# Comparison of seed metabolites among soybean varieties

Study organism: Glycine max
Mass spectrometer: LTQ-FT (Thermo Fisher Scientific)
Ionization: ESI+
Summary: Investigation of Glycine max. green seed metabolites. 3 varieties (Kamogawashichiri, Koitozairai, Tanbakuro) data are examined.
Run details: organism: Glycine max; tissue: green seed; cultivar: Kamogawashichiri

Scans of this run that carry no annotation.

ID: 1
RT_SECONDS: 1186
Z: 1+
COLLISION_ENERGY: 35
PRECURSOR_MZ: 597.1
ProductMz,Relative
175.1,5
181.2,17
207.2,100
355.3,4
373.0,5
561.3,5
579.2,12

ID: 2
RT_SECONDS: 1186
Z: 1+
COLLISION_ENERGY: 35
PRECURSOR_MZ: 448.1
ProductMz,Relative
285.1,100
286.1,14

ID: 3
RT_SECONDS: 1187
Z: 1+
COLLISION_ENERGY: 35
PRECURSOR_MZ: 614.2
ProductMz,Relative
207.1,100
288.3,7
355.1,7
372.6,8
373.2,21
398.2,8
399.3,24
400.4,10
432.8,8
439.3,8
447.4,9
449.5,9
450.2,11
451.3,20
482.6,7
500.1,7
561.3,7
578.6,15
579.2,20
582.7,8
595.1,14
596.5,56

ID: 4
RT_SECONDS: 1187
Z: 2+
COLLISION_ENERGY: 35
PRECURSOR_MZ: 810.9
ProductMz,Relative
665.8,10
666.6,9
679.8,35
680.5,40
722.7,15
723.6,6
727.7,8
736.6,100
737.5,21
787.9,7
788.6,8
994.6,5
1065.5,9
1066.5,5
1164.7,18
1165.6,10
1221.6,10
1222.6,5

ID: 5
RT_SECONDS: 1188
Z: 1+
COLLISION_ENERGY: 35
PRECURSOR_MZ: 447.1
ProductMz,Relative
285.1,100
286.1,8

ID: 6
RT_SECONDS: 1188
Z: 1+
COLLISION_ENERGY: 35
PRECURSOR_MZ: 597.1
ProductMz,Relative
175.1,5
181.2,13
207.2,100
373.1,10
399.1,8
561.0,5
579.0,11

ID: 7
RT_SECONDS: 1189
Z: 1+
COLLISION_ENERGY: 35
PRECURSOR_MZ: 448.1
ProductMz,Relative
285.1,100
286.1,17

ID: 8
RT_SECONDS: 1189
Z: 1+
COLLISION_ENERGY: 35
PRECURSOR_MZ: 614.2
ProductMz,Relative
207.1,100
235.2,7
311.4,7
355.2,14
359.3,10
372.5,10
373.2,17
397.0,10
398.3,12
399.3,20
431.4,10
448.4,20
450.6,11
451.3,19
483.5,8
544.2,8
561.3,16
576.8,8
578.6,19
590.6,9
595.8,40
596.8,23

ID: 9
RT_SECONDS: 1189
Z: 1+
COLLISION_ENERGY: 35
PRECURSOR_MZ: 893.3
ProductMz,Relative
285.2,100
447.0,57
729.6,5
781.0,6

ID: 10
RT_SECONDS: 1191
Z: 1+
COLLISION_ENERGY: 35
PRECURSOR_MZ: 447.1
ProductMz,Relative
285.1,100
286.2,8

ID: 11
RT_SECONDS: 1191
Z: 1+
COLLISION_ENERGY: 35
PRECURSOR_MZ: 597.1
ProductMz,Relative
175.1,13
181.2,20
207.2,100
355.0,4
373.1,22
399.0,5
561.2,7
579.0,15

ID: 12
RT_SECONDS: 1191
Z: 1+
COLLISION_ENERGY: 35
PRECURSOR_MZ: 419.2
ProductMz,Relative
133.1,7
161.1,28
191.2,25
193.1,100
209.1,5
255.2,8
256.2,8
401.2,6

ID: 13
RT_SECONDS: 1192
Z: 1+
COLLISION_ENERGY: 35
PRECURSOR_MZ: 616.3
ProductMz,Relative
191.2,20
193.1,71
209.2,11
387.3,17
401.3,7
417.6,4
418.2,22
418.9,100

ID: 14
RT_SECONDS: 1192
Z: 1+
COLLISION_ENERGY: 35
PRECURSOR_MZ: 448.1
ProductMz,Relative
285.2,100
286.2,15

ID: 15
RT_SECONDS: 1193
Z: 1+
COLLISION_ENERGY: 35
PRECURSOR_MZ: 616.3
ProductMz,Relative
191.0,23
193.1,64
209.2,10
387.2,19
401.0,7
418.7,100

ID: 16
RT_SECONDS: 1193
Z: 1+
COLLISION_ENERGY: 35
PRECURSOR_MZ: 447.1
ProductMz,Relative
285.2,100
286.2,7

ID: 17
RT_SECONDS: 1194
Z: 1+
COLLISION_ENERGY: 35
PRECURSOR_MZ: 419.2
ProductMz,Relative
161.1,24
191.2,25
193.1,100
209.2,4
255.0,6
256.1,13
401.0,13

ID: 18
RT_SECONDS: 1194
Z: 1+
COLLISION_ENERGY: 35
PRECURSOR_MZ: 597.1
ProductMz,Relative
181.2,11
207.1,100
355.1,6
372.9,5
383.5,5
399.0,4
523.9,5
561.1,7
577.4,5
579.3,6

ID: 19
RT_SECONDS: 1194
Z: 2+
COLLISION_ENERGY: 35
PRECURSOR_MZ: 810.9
ProductMz,Relative
497.9,4
666.1,20
671.4,5
680.0,70
681.1,13
722.4,17
723.1,11
727.6,7
728.7,9
736.3,75
737.1,100
738.1,15
788.1,30
789.5,6
793.1,10
1065.6,10
1066.6,8
1164.7,23
1165.6,10
1221.6,10
1222.6,6

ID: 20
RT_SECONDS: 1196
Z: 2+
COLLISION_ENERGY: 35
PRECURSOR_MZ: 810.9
ProductMz,Relative
665.9,10
666.6,11
679.8,39
680.4,28
681.0,10
722.6,18
727.7,8
728.6,4
736.6,100
737.6,19
788.2,18
994.5,6
1065.7,9
1066.5,4
1164.6,20
1165.6,13
1221.6,9
1222.7,8

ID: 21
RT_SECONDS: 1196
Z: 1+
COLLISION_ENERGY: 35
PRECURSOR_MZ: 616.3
ProductMz,Relative
191.1,29
193.1,73
209.2,5
383.4,8
387.2,20
418.0,20
418.9,100
579.6,6

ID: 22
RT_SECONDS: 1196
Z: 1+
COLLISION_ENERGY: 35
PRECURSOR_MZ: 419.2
ProductMz,Relative
161.1,25
181.0,5
191.2,30
193.1,100
209.1,7
238.3,4
246.0,7
255.3,32
256.2,66
265.2,4
274.0,9
328.9,4
331.2,5
333.1,4
363.8,4
371.3,4
372.8,10
383.3,33
397.6,6
399.6,26
401.1,50
402.3,9

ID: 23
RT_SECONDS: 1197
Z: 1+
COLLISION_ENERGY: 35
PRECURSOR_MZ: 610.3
ProductMz,Relative
195.2,17
224.2,4
236.2,7
365.2,14
366.4,5
368.3,10
396.6,11
397.3,94
398.3,27
436.2,12
448.3,100
449.4,30
450.3,5
577.3,25
578.4,9

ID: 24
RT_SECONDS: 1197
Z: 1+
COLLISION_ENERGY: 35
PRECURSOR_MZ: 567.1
ProductMz,Relative
177.1,60
181.2,19
203.2,27
229.2,21
231.3,7
267.5,6
355.2,13
369.0,9
373.1,34
376.2,6
385.2,12
401.3,17
419.2,100
420.3,13
421.3,13
437.2,28
477.6,7
506.4,11
517.4,13
531.3,23
548.3,12
549.1,24

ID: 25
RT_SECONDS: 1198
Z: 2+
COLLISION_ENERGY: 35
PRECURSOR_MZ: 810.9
ProductMz,Relative
666.2,16
680.1,59
681.1,13
722.5,10
723.2,9
727.6,5
736.6,100
737.6,20
788.1,17
793.1,6
794.1,4
1065.5,9
1164.6,21
1165.6,10
1221.6,7
1222.6,6

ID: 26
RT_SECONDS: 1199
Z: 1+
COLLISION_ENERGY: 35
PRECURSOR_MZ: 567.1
ProductMz,Relative
177.1,66
181.1,32
185.0,10
203.2,30
229.1,24
284.5,6
315.3,6
355.1,15
373.0,33
376.1,8
385.3,13
401.4,6
419.2,100
420.4,21
421.3,11
437.2,41
438.3,11
477.2,7
531.0,23
548.4,14
549.2,10
550.3,7

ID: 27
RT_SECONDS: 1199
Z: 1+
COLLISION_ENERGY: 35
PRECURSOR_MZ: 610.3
ProductMz,Relative
195.1,16
236.2,7
365.2,14
366.3,5
368.3,9
396.6,11
397.3,88
398.3,21
436.2,15
448.3,100
449.2,25
577.3,21
578.3,8

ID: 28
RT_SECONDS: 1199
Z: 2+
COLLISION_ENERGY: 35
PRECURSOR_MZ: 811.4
ProductMz,Relative
666.1,18
667.0,5
680.1,64
681.2,10
722.6,17
727.7,6
736.6,100
737.6,33
788.1,17
789.2,5
793.0,5
994.4,5
995.6,4
1065.5,10
1066.5,6
1164.6,18
1165.6,11
1166.5,4
1221.6,7
1222.6,5

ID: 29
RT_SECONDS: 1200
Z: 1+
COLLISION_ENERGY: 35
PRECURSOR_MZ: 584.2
ProductMz,Relative
177.0,67
181.1,26
355.2,19
357.1,11
369.0,29
372.7,49
373.4,25
387.4,15
396.5,14
421.3,10
450.0,10
530.9,46
536.2,14
547.9,28
548.6,98
549.3,9
552.1,14
552.8,49
553.7,12
565.9,62
566.7,100
567.6,10

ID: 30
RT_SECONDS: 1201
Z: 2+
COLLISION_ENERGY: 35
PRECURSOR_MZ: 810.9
ProductMz,Relative
666.1,22
679.8,35
680.6,42
722.7,17
727.7,6
736.6,100
737.7,19
788.0,12
788.6,5
793.6,6
1065.6,9
1164.6,18
1165.6,12
1221.6,9
1222.7,6
